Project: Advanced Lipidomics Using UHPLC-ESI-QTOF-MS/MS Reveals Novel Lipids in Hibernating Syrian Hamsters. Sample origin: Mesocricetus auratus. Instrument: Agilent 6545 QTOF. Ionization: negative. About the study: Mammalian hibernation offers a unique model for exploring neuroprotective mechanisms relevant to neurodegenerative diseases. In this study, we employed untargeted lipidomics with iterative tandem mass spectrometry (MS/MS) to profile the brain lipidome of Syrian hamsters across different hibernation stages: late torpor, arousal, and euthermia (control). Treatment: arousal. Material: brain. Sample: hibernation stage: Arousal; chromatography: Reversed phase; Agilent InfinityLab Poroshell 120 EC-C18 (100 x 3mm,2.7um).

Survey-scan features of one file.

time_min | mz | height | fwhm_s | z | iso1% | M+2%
7.82 | 952.528 | 3.7e3 | 8 | - | - | -
7.82 | 896.519 | 1.4e3 | 9 | - | - | -
7.83 | 1116.533 | 8.7e2 | 8 | 1 | 64 | -
7.83 | 441.261 | 1.3e3 | 50 | - | - | -
7.83 | 1035.535 | 1.1e3 | 8 | 1 | 47 | -
7.83 | 763.595 | 6.8e2 | 5 | - | - | -
7.84 | 953.532 | 2.2e3 | 8 | - | - | -
7.85 | 664.281 | 8.4e2 | 9 | - | - | -
7.85 | 312.298 | 6.8e2 | 36 | - | - | -
7.85 | 516.300 | 6.7e2 | 9 | - | - | -
7.86 | 897.524 | 8.8e2 | 9 | - | - | -
7.87 | 887.563 | 7.8e2 | 7 | 1 | 47 | -
7.89 | 237.081 | 7.6e2 | 11 | - | - | -
7.91 | 468.281 | 3.2e3 | 12 | - | - | -
7.91 | 382.376 | 2.3e3 | 33 | 1 | 18 | -
7.91 | 950.598 | 7.4e2 | 7 | - | - | -
7.93 | 857.453 | 7.2e2 | 12 | - | - | -
7.93 | 948.593 | 3.3e3 | 9 | 1 | 57 | -
7.93 | 1030.596 | 1.7e3 | 9 | - | - | -
7.93 | 814.538 | 1.6e3 | 8 | 1 | 53 | -
7.93 | 582.509 | 1.5e3 | 6 | - | - | -
7.94 | 899.581 | 3.5e3 | 10 | 1 | 32 | -
7.94 | 981.583 | 1.7e3 | 10 | 1 | 38 | -
7.94 | 396.315 | 8.9e2 | 18 | - | - | -
7.95 | 1112.598 | 7.8e2 | 12 | - | - | -
7.95 | 928.509 | 7.7e2 | 8 | - | - | -
7.95 | 753.467 | 6.8e2 | 6 | - | - | -
7.95 | 150.999 | 6.8e2 | 36 | - | - | -
7.96 | 846.506 | 1.4e3 | 9 | 1 | 72 | -
7.96 | 1062.583 | 1.3e3 | 10 | 1 | 63 | 22
7.97 | 1066.519 | 1.4e3 | 9 | 1 | 52 | 22
7.97 | 1031.599 | 1.0e3 | 10 | - | - | -
7.97 | 792.546 | 7.6e2 | 8 | 1 | 41 | -
7.98 | 984.515 | 2.3e3 | 8 | 1 | 48 | 19
7.98 | 823.492 | 1.2e3 | 7 | 1 | 39 | -
7.98 | 455.278 | 1.0e3 | 43 | - | - | -
7.98 | 790.556 | 1.2e3 | 8 | - | - | -
7.98 | 698.286 | 7.9e2 | 6 | - | - | -
7.98 | 878.511 | 6.9e2 | 11 | - | - | -
7.99 | 638.265 | 9.6e2 | 8 | 1 | 36 | -
7.99 | 616.283 | 7.4e2 | 8 | - | - | -
7.99 | 556.262 | 7.0e2 | 11 | - | - | -
8.00 | 903.516 | 2.7e3 | 8 | 1 | 30 | -
8.01 | 775.599 | 8.7e2 | 6 | - | - | -
8.01 | 169.086 | 6.7e2 | 45 | - | - | -
8.02 | 180.939 | 8.7e2 | 20 | - | - | -
8.03 | 667.514 | 1.4e3 | 27 | - | - | -
8.03 | 807.552 | 7.8e2 | 9 | 1 | 63 | -
8.07 | 668.517 | 7.3e2 | 21 | - | - | -
8.08 | 876.586 | 3.8e3 | 7 | 1 | 48 | 24
8.08 | 521.274 | 1.7e3 | 99 | - | - | -
8.10 | 187.096 | 1.3e3 | 100 | - | - | -
8.11 | 778.559 | 2.2e3 | 8 | 1 | 57 | -
8.13 | 145.050 | 8.8e2 | 5 | - | - | -
8.14 | 482.428 | 9.4e2 | 29 | - | - | -
8.14 | 471.001 | 6.8e2 | 41 | - | - | -
8.17 | 724.302 | 6.8e2 | 11 | - | - | -
8.18 | 517.298 | 1.5e3 | 32 | - | - | -
8.18 | 713.511 | 9.2e2 | 9 | - | - | -
8.18 | 746.284 | 9.1e2 | 10 | 1 | 38 | -
8.18 | 1036.525 | 7.0e2 | 11 | 1 | 56 | -
8.18 | 910.483 | 6.9e2 | 9 | - | - | -
8.18 | 842.590 | 3.8e3 | 10 | 1 | 60 | -
8.18 | 664.281 | 1.6e3 | 9 | - | - | -
8.18 | 1092.534 | 1.3e3 | 10 | 1 | 59 | -
8.18 | 954.523 | 6.9e2 | 12 | 1 | 66 | -
8.19 | 1010.531 | 2.3e3 | 10 | 1 | 59 | -
8.19 | 796.510 | 9.7e2 | 10 | 1 | 44 | -
8.20 | 924.593 | 1.2e3 | 10 | 1 | 62 | -
8.20 | 849.506 | 9.9e2 | 9 | 1 | 59 | -
8.20 | 642.299 | 7.6e2 | 9 | - | - | -
8.20 | 868.506 | 7.0e2 | 8 | - | - | -
8.21 | 821.544 | 2.7e3 | 11 | 1 | 44 | 31
8.21 | 872.520 | 1.8e3 | 9 | 1 | 44 | -
8.21 | 844.596 | 7.4e2 | 9 | - | - | -
8.22 | 482.298 | 1.0e3 | 36 | 1 | 51 | -
8.23 | 757.538 | 7.5e2 | 9 | - | - | -
8.23 | 582.277 | 8.3e2 | 11 | - | - | -
8.24 | 761.539 | 8.3e2 | 9 | - | - | -
8.25 | 737.511 | 1.6e3 | 8 | - | - | -
8.26 | 776.523 | 9.5e2 | 8 | 1 | 50 | -
8.28 | 471.279 | 1.2e3 | 61 | - | - | -
8.28 | 551.011 | 8.8e2 | 11 | - | - | -
8.29 | 608.525 | 2.1e3 | 7 | 1 | 49 | -
8.29 | 439.320 | 1.0e3 | 17 | - | - | -
8.29 | 170.969 | 7.0e2 | 13 | - | - | -
8.30 | 146.967 | 1.4e3 | 19 | - | - | -
8.30 | 183.004 | 1.0e3 | 24 | - | - | -
8.30 | 345.014 | 9.1e2 | 46 | - | - | -
8.30 | 168.835 | 8.5e2 | 13 | - | - | -
8.31 | 265.007 | 8.8e2 | 28 | - | - | -
8.31 | 200.892 | 7.1e2 | 10 | - | - | -
8.32 | 119.923 | 2.1e3 | 58 | - | - | -
8.32 | 167.975 | 1.4e3 | 56 | - | - | -
8.33 | 717.009 | 7.4e2 | 21 | - | - | -
8.33 | 611.500 | 6.7e2 | 8 | - | - | -
8.33 | 852.586 | 4.6e3 | 7 | - | - | -
8.34 | 511.016 | 2.1e3 | 61 | - | - | -
8.34 | 429.013 | 1.4e3 | 28 | - | - | -
8.34 | 306.995 | 8.6e2 | 12 | - | - | -
8.34 | 178.944 | 8.0e2 | 29 | - | - | -
8.35 | 837.548 | 3.2e3 | 8 | - | - | -
8.35 | 143.991 | 1.6e3 | 16 | - | - | -
8.35 | 715.972 | 1.6e3 | 103 | 1 | 30 | -
8.35 | 887.570 | 1.1e3 | 6 | 1 | 59 | -
8.36 | 853.590 | 2.3e3 | 8 | 1 | 68 | -
8.36 | 228.938 | 1.6e3 | 16 | - | - | -
8.36 | 182.970 | 1.0e3 | 19 | - | - | -
8.36 | 968.581 | 6.7e2 | 6 | 1 | 85 | -
8.37 | 427.017 | 1.0e3 | 58 | - | - | -
8.37 | 172.829 | 9.9e2 | 14 | - | - | -
8.38 | 838.552 | 1.4e3 | 9 | 1 | 39 | -
8.38 | 180.975 | 1.4e3 | 33 | - | - | -
8.38 | 102.965 | 1.3e3 | 55 | - | - | -
8.38 | 593.019 | 1.9e3 | 59 | - | - | -
8.38 | 170.833 | 1.2e3 | 13 | - | - | -
8.39 | 551.011 | 9.8e2 | 30 | - | - | -
8.39 | 441.032 | 7.3e2 | 48 | - | - | -
8.40 | 804.575 | 4.4e3 | 9 | 1 | 47 | 16
8.40 | 788.525 | 1.1e3 | 10 | - | - | -
8.41 | 1006.008 | 1.2e3 | 73 | - | - | -
8.41 | 675.021 | 1.1e3 | 22 | - | - | -
8.42 | 116.972 | 1.1e3 | 19 | - | - | -
8.42 | 359.031 | 6.8e2 | 5 | - | - | -
8.43 | 768.554 | 9.0e2 | 10 | - | - | -
8.43 | 823.529 | 7.6e2 | 8 | - | - | -
8.43 | 878.601 | 2.5e3 | 9 | 1 | 57 | 26
8.43 | 790.538 | 9.5e2 | 11 | 1 | 58 | -
8.43 | 904.527 | 6.8e2 | 10 | 1 | 67 | -
8.44 | 792.553 | 9.3e2 | 7 | 1 | 53 | -
8.44 | 101.002 | 6.8e2 | 9 | - | - | -
8.45 | 481.425 | 2.6e3 | 31 | - | - | -
8.45 | 860.591 | 1.4e3 | 8 | 1 | 46 | -
8.46 | 509.375 | 1.2e3 | 8 | 1 | 49 | -
8.46 | 1075.527 | 1.1e3 | 8 | 1 | 37 | -
8.46 | 889.615 | 8.9e2 | 6 | - | - | -
8.46 | 394.316 | 7.6e2 | 10 | - | - | -
8.47 | 822.525 | 1.5e3 | 10 | - | - | -
8.47 | 912.523 | 1.2e3 | 9 | - | - | -
8.47 | 476.409 | 1.1e3 | 8 | - | - | -
8.47 | 924.594 | 1.1e3 | 12 | - | - | -
8.47 | 868.507 | 8.7e2 | 9 | - | - | -
8.48 | 126.058 | 8.7e2 | 11 | - | - | -
8.48 | 950.510 | 7.7e2 | 11 | 1 | 66 | -
8.48 | 531.313 | 6.9e2 | 44 | - | - | -
8.48 | 115.920 | 1.6e3 | 63 | - | - | -
8.48 | 582.368 | 9.6e2 | 36 | - | - | -
8.48 | 482.297 | 8.5e2 | 12 | - | - | -
8.49 | 992.521 | 3.3e3 | 9 | 1 | 55 | 19
8.49 | 1074.524 | 2.2e3 | 8 | - | - | -
8.49 | 854.510 | 2.0e3 | 9 | - | - | -
8.49 | 622.270 | 1.9e3 | 8 | 1 | 27 | -
8.49 | 831.496 | 1.3e3 | 10 | 1 | 49 | -
8.49 | 600.289 | 1.2e3 | 8 | - | - | -
8.49 | 704.274 | 1.2e3 | 9 | 1 | 31 | -
8.49 | 682.291 | 1.1e3 | 10 | - | - | -
8.49 | 1018.515 | 8.1e2 | 9 | 1 | 45 | -
8.49 | 892.471 | 7.6e2 | 8 | 1 | 69 | -
8.49 | 396.315 | 6.6e2 | 15 | - | - | -
8.50 | 842.590 | 4.0e3 | 12 | 1 | 56 | -
8.50 | 936.513 | 1.1e3 | 9 | - | - | -
8.50 | 804.471 | 9.5e2 | 7 | 1 | 56 | 40
8.50 | 1156.524 | 8.2e2 | 10 | 1 | 63 | -
8.50 | 853.513 | 7.6e2 | 8 | - | - | -
8.51 | 540.267 | 9.8e2 | 7 | 1 | 47 | -
8.51 | 764.294 | 9.0e2 | 9 | - | - | -
8.51 | 518.294 | 8.6e2 | 16 | - | - | -
8.51 | 786.275 | 8.4e2 | 8 | - | - | -
8.51 | 948.593 | 8.0e2 | 13 | 1 | 62 | -
8.52 | 855.513 | 9.0e2 | 8 | - | - | -
8.52 | 844.491 | 7.4e2 | 8 | 1 | 59 | -
8.52 | 828.264 | 6.7e2 | 9 | - | - | -
8.53 | 395.313 | 2.4e3 | 41 | - | - | -
8.53 | 850.496 | 8.0e2 | 9 | 1 | 54 | -
8.53 | 866.590 | 2.6e3 | 15 | 1 | 53 | -
8.54 | 776.522 | 2.3e3 | 8 | 1 | 48 | 18
8.54 | 132.923 | 1.1e3 | 37 | - | - | -
8.55 | 942.005 | 1.0e3 | 63 | - | - | -
8.55 | 170.965 | 7.1e2 | 4 | - | - | -
8.55 | 889.637 | 6.9e2 | 6 | - | - | -
8.56 | 519.284 | 1.0e3 | 22 | 1 | 41 | -
8.56 | 940.526 | 9.2e2 | 19 | - | - | -
8.58 | 865.580 | 1.3e3 | 9 | - | - | -
8.58 | 888.634 | 1.2e3 | 5 | - | - | -
8.58 | 101.002 | 7.3e2 | 5 | - | - | -
8.60 | 134.894 | 8.5e2 | 7 | - | - | -
8.60 | 159.065 | 6.9e2 | 18 | - | - | -
8.61 | 945.567 | 6.7e2 | 9 | 1 | 75 | -
8.62 | 858.523 | 1.6e3 | 20 | 1 | 48 | -
8.65 | 836.543 | 3.6e3 | 19 | 1 | 57 | -
8.66 | 170.966 | 6.7e2 | 10 | - | - | -
8.67 | 890.601 | 3.3e3 | 8 | 1 | 63 | 34
8.67 | 120.923 | 8.9e2 | 17 | - | - | -
8.68 | 1019.540 | 1.4e3 | 11 | - | - | -
8.69 | 857.513 | 1.2e3 | 12 | - | - | -
8.69 | 566.283 | 1.0e3 | 11 | - | - | -
8.69 | 158.938 | 9.4e2 | 33 | - | - | -
8.69 | 544.301 | 6.7e2 | 11 | - | - | -
8.70 | 1100.539 | 1.5e3 | 10 | - | - | -
8.70 | 176.948 | 1.1e3 | 60 | - | - | -
8.70 | 881.528 | 8.2e2 | 11 | 1 | 43 | -
8.70 | 830.488 | 7.4e2 | 10 | - | - | -
8.70 | 102.973 | 7.3e2 | 8 | - | - | -
8.71 | 837.594 | 2.5e3 | 8 | - | - | -
8.71 | 1018.536 | 2.5e3 | 10 | - | - | -
8.71 | 681.530 | 1.0e3 | 42 | 1 | 58 | -
8.72 | 648.286 | 1.4e3 | 11 | - | - | -
8.72 | 962.526 | 7.9e2 | 12 | 1 | 58 | -
8.72 | 1044.530 | 7.2e2 | 10 | - | - | -
8.73 | 468.281 | 3.8e3 | 36 | - | - | -
8.73 | 1101.542 | 1.0e3 | 10 | 1 | 42 | -
8.73 | 708.307 | 9.7e2 | 10 | - | - | -
8.73 | 730.289 | 8.8e2 | 11 | - | - | -
8.73 | 790.310 | 7.5e2 | 11 | - | - | -
8.73 | 876.517 | 6.7e2 | 10 | - | - | -
8.73 | 880.525 | 1.6e3 | 12 | - | - | -
8.73 | 838.593 | 1.0e3 | 8 | - | - | -
8.73 | 813.568 | 7.5e2 | 11 | 1 | 55 | -
8.73 | 822.515 | 7.0e2 | 9 | - | - | -
8.74 | 808.591 | 3.0e3 | 7 | 1 | 41 | -
8.74 | 101.933 | 2.4e3 | 40 | - | - | -
8.74 | 626.304 | 1.1e3 | 9 | - | - | -
8.74 | 826.548 | 7.3e2 | 8 | 1 | 68 | -
8.74 | 824.509 | 7.0e2 | 6 | - | - | -
8.74 | 894.521 | 6.7e2 | 12 | - | - | -
8.75 | 856.574 | 4.8e3 | 7 | 1 | 51 | 17
8.75 | 902.565 | 2.0e3 | 7 | 1 | 59 | 34
8.75 | 885.610 | 1.9e3 | 8 | - | - | -
8.75 | 788.585 | 1.6e3 | 7 | 1 | 56 | -
8.75 | 827.601 | 1.5e3 | 7 | - | - | -
8.75 | 874.534 | 1.3e3 | 6 | 1 | 65 | -
8.75 | 443.259 | 1.1e3 | 78 | - | - | -
8.75 | 868.605 | 7.4e2 | 12 | - | - | -
8.76 | 966.610 | 1.8e3 | 8 | - | - | -
8.76 | 824.585 | 1.5e3 | 9 | 1 | 57 | -
8.76 | 988.592 | 1.3e3 | 8 | 1 | 63 | -
8.76 | 113.023 | 7.1e2 | 76 | - | - | -
8.76 | 976.525 | 7.1e2 | 11 | - | - | -
8.77 | 451.328 | 1.2e3 | 97 | - | - | -
8.77 | 906.589 | 1.0e3 | 8 | 1 | 72 | -
8.78 | 884.607 | 3.7e3 | 8 | - | - | -
8.78 | 846.525 | 1.0e3 | 11 | - | - | -
8.78 | 1070.595 | 6.8e2 | 7 | 1 | 71 | -
8.78 | 764.522 | 4.4e3 | 8 | 1 | 56 | -
8.78 | 470.277 | 3.1e3 | 75 | - | - | -
8.78 | 967.613 | 8.7e2 | 9 | - | - | -
8.80 | 862.607 | 2.6e3 | 8 | - | - | -
8.82 | 904.617 | 8.9e2 | 11 | 1 | 56 | -
8.83 | 830.517 | 1.7e3 | 15 | 1 | 52 | -
8.83 | 863.610 | 1.3e3 | 8 | - | - | -
8.84 | 799.010 | 6.8e2 | 25 | - | - | -
8.87 | 147.004 | 1.7e3 | 76 | - | - | -
8.87 | 912.523 | 7.8e2 | 12 | - | - | -
8.88 | 616.429 | 1.1e3 | 8 | - | - | -
8.89 | 618.429 | 9.0e2 | 7 | - | - | -
8.89 | 551.010 | 7.1e2 | 8 | - | - | -
8.90 | 1050.523 | 1.4e3 | 7 | - | - | -
8.90 | 540.267 | 9.5e2 | 8 | - | - | -
8.90 | 1165.278 | 7.8e2 | 5 | 1 | 78 | 67
8.90 | 820.775 | 7.7e2 | 10 | - | - | -
8.90 | 600.288 | 7.7e2 | 9 | - | - | -
8.91 | 537.507 | 3.3e3 | 10 | 1 | 27 | -
8.91 | 1089.240 | 2.2e3 | 8 | - | - | -
8.91 | 158.974 | 1.4e3 | 33 | - | - | -
8.91 | 1122.262 | 8.7e2 | 9 | 1 | 53 | -
8.91 | 668.455 | 7.7e2 | 10 | - | - | -
8.92 | 886.518 | 4.8e3 | 8 | 1 | 49 | 20
8.92 | 696.487 | 9.8e2 | 8 | - | - | -
8.92 | 1091.240 | 3.1e3 | 8 | 1 | 69 | 50
8.92 | 968.520 | 2.0e3 | 8 | 1 | 67 | -
8.92 | 622.270 | 1.3e3 | 7 | - | - | -
8.92 | 1132.526 | 7.6e2 | 7 | 1 | 52 | -
8.92 | 682.291 | 7.2e2 | 8 | - | - | -
8.92 | 792.744 | 7.1e2 | 9 | - | - | -
8.93 | 1051.526 | 9.1e2 | 6 | - | - | -
8.93 | 807.496 | 8.3e2 | 8 | 1 | 59 | -
8.93 | 704.274 | 7.5e2 | 7 | - | - | -
8.94 | 752.522 | 2.2e3 | 9 | - | - | -
8.94 | 1090.242 | 2.2e3 | 8 | - | - | -
8.94 | 315.076 | 1.7e3 | 11 | - | - | -
8.95 | 297.046 | 3.2e3 | 11 | 1 | 34 | 16
8.95 | 314.078 | 2.8e3 | 9 | - | - | -
8.96 | 149.009 | 3.7e3 | 10 | - | - | -
8.97 | 698.512 | 4.5e3 | 12 | 1 | 42 | 13
8.97 | 753.526 | 1.1e3 | 10 | - | - | -
8.97 | 780.515 | 9.7e2 | 10 | 1 | 55 | -
8.97 | 621.523 | 1.7e3 | 9 | - | - | -
8.97 | 624.525 | 7.2e2 | 8 | - | - | -
8.98 | 172.997 | 9.2e2 | 11 | - | - | -
8.98 | 912.505 | 7.1e2 | 3 | - | - | -
9.00 | 776.552 | 1.5e3 | 10 | - | - | -
9.00 | 726.505 | 1.2e3 | 7 | 1 | 43 | -
9.00 | 975.599 | 1.2e3 | 8 | 1 | 56 | -
9.00 | 1057.602 | 8.3e2 | 7 | 1 | 51 | -
9.00 | 872.540 | 6.8e2 | 10 | 1 | 58 | -
9.00 | 1199.625 | 6.7e2 | 7 | - | - | -
9.01 | 1117.623 | 1.6e3 | 6 | 1 | 72 | -
9.01 | 814.608 | 8.3e2 | 8 | - | - | -
9.01 | 226.163 | 7.2e2 | 23 | - | - | -
9.02 | 1035.620 | 3.8e3 | 7 | 1 | 57 | 16
9.02 | 815.606 | 3.2e3 | 7 | 1 | 44 | -
9.02 | 897.609 | 1.3e3 | 7 | 1 | 44 | -
9.02 | 747.521 | 1.2e3 | 8 | - | - | -
9.02 | 894.601 | 1.2e3 | 6 | 1 | 41 | -
9.02 | 979.611 | 8.1e2 | 7 | - | - | -
9.02 | 766.540 | 1.8e3 | 11 | - | - | -
9.02 | 811.594 | 1.2e3 | 8 | 1 | 69 | -
9.02 | 421.297 | 9.5e2 | 58 | - | - | -
9.02 | 890.598 | 9.3e2 | 7 | 1 | 57 | -
9.02 | 624.505 | 8.8e2 | 5 | - | - | -
9.03 | 644.501 | 7.7e2 | 8 | - | - | -
9.03 | 847.569 | 6.7e2 | 9 | - | - | -
9.04 | 954.621 | 3.8e3 | 8 | 1 | 38 | -
9.04 | 790.539 | 3.7e3 | 9 | 1 | 48 | -
9.04 | 893.597 | 2.0e3 | 8 | - | - | -
9.04 | 765.567 | 1.2e3 | 8 | - | - | -
9.04 | 842.590 | 8.2e2 | 11 | - | - | -
9.06 | 775.547 | 4.1e3 | 10 | - | - | -
9.06 | 774.542 | 3.7e3 | 10 | - | - | -
9.06 | 293.175 | 3.3e3 | 57 | - | - | -
9.07 | 1523.173 | 1.1e3 | 6 | 1 | 76 | -
9.07 | 767.548 | 8.8e2 | 11 | - | - | -
9.08 | 932.537 | 6.7e2 | 13 | - | - | -
9.09 | 811.470 | 1.1e3 | 13 | 1 | 53 | -
9.09 | 890.554 | 7.7e2 | 12 | 1 | 53 | -
9.10 | 978.563 | 1.1e3 | 13 | - | - | -
9.10 | 247.978 | 7.9e2 | 9 | - | - | -
9.10 | 972.558 | 7.8e2 | 11 | 1 | 62 | -
9.11 | 768.532 | 1.8e3 | 11 | 1 | 60 | 48
9.11 | 817.573 | 1.0e3 | 11 | - | - | -
9.11 | 102.974 | 7.3e2 | 19 | - | - | -
9.12 | 729.468 | 2.2e3 | 12 | 1 | 43 | -
9.12 | 1526.135 | 1.7e3 | 7 | 1 | 86 | 50
9.12 | 901.576 | 9.5e2 | 9 | - | - | -
9.12 | 1608.139 | 8.5e2 | 8 | 1 | 103 | 57
9.12 | 897.564 | 8.3e2 | 13 | 1 | 83 | -
9.12 | 718.538 | 7.7e2 | 12 | 1 | 44 | -
9.12 | 1120.586 | 1.7e3 | 14 | - | - | -
9.12 | 877.554 | 1.0e3 | 15 | - | - | -
9.12 | 899.575 | 8.4e2 | 9 | - | - | -
9.13 | 818.571 | 4.0e3 | 9 | - | - | -
9.13 | 857.532 | 1.1e3 | 12 | - | - | -
9.13 | 979.568 | 7.3e2 | 9 | - | - | -
9.13 | 1564.090 | 6.9e2 | 9 | 1 | 92 | 45
9.14 | 896.559 | 1.7e3 | 13 | - | - | -
9.14 | 1482.087 | 1.5e3 | 9 | 1 | 85 | -
9.14 | 639.567 | 1.1e3 | 16 | 1 | 42 | -
9.14 | 850.534 | 1.1e3 | 12 | - | - | -
9.14 | 127.075 | 8.9e2 | 25 | - | - | -
9.14 | 221.154 | 7.9e2 | 19 | - | - | -
9.15 | 795.551 | 2.2e3 | 9 | - | - | -
9.15 | 833.452 | 2.1e3 | 13 | 1 | 47 | -
9.15 | 1121.590 | 1.1e3 | 13 | - | - | -
9.16 | 994.536 | 2.1e3 | 11 | - | - | -
9.16 | 856.529 | 2.1e3 | 13 | - | - | -
9.16 | 521.367 | 8.6e2 | 69 | - | - | -
9.17 | 868.607 | 3.2e3 | 14 | - | - | -
9.17 | 751.537 | 2.6e3 | 10 | - | - | -
9.17 | 566.283 | 1.2e3 | 8 | - | - | -
9.17 | 833.522 | 9.4e2 | 13 | - | - | -
9.18 | 648.285 | 1.2e3 | 10 | 1 | 34 | -
9.18 | 495.441 | 9.8e2 | 25 | - | - | -
9.19 | 915.456 | 1.4e3 | 13 | - | - | -
9.19 | 131.034 | 1.3e3 | 75 | - | - | -
9.19 | 695.546 | 7.0e2 | 29 | - | - | -
9.20 | 768.599 | 1.5e3 | 10 | 1 | 61 | 20
9.20 | 995.540 | 1.2e3 | 10 | 1 | 63 | -
9.20 | 1076.540 | 1.1e3 | 11 | 1 | 72 | 42
9.20 | 938.532 | 9.6e2 | 14 | - | - | -
9.20 | 511.017 | 9.0e2 | 9 | - | - | -
9.20 | 1020.535 | 7.6e2 | 14 | 1 | 67 | -
9.20 | 866.570 | 7.0e2 | 9 | - | - | -
9.21 | 687.544 | 6.9e2 | 9 | - | - | -
9.22 | 869.610 | 1.7e3 | 16 | 1 | 31 | -
9.22 | 760.527 | 1.7e3 | 11 | 1 | 62 | -
9.22 | 888.622 | 1.0e3 | 7 | 1 | 62 | -
9.22 | 626.304 | 8.0e2 | 10 | - | - | -
9.22 | 838.559 | 2.8e3 | 13 | 1 | 53 | -
9.22 | 345.014 | 7.1e2 | 6 | - | - | -
9.24 | 860.543 | 1.0e3 | 22 | 1 | 57 | -
9.24 | 950.610 | 7.5e2 | 19 | - | - | -
9.25 | 188.967 | 6.7e2 | 26 | - | - | -
9.27 | 812.603 | 2.6e3 | 7 | 1 | 50 | 18
9.27 | 764.564 | 1.4e3 | 7 | - | - | -
9.27 | 117.018 | 1.0e3 | 8 | - | - | -
9.28 | 1056.611 | 1.3e3 | 9 | 1 | 58 | 31
9.29 | 974.609 | 3.5e3 | 8 | 1 | 57 | 20
9.29 | 529.461 | 1.7e3 | 48 | - | - | -
9.29 | 408.283 | 1.3e3 | 52 | - | - | -
9.30 | 762.564 | 2.9e3 | 8 | 1 | 58 | -
9.31 | 726.588 | 4.4e3 | 8 | 1 | 59 | 17
9.31 | 840.577 | 2.3e3 | 10 | 1 | 44 | -
9.31 | 903.570 | 1.2e3 | 5 | - | - | -
9.32 | 642.444 | 8.2e2 | 7 | - | - | -
9.32 | 895.615 | 7.9e2 | 13 | - | - | -
9.32 | 627.521 | 3.4e3 | 11 | - | - | -
9.32 | 854.726 | 8.0e2 | 10 | - | - | -
9.34 | 756.486 | 1.4e3 | 16 | 1 | 35 | -
9.34 | 582.525 | 1.4e3 | 10 | - | - | -
9.34 | 985.568 | 6.9e2 | 5 | - | - | -
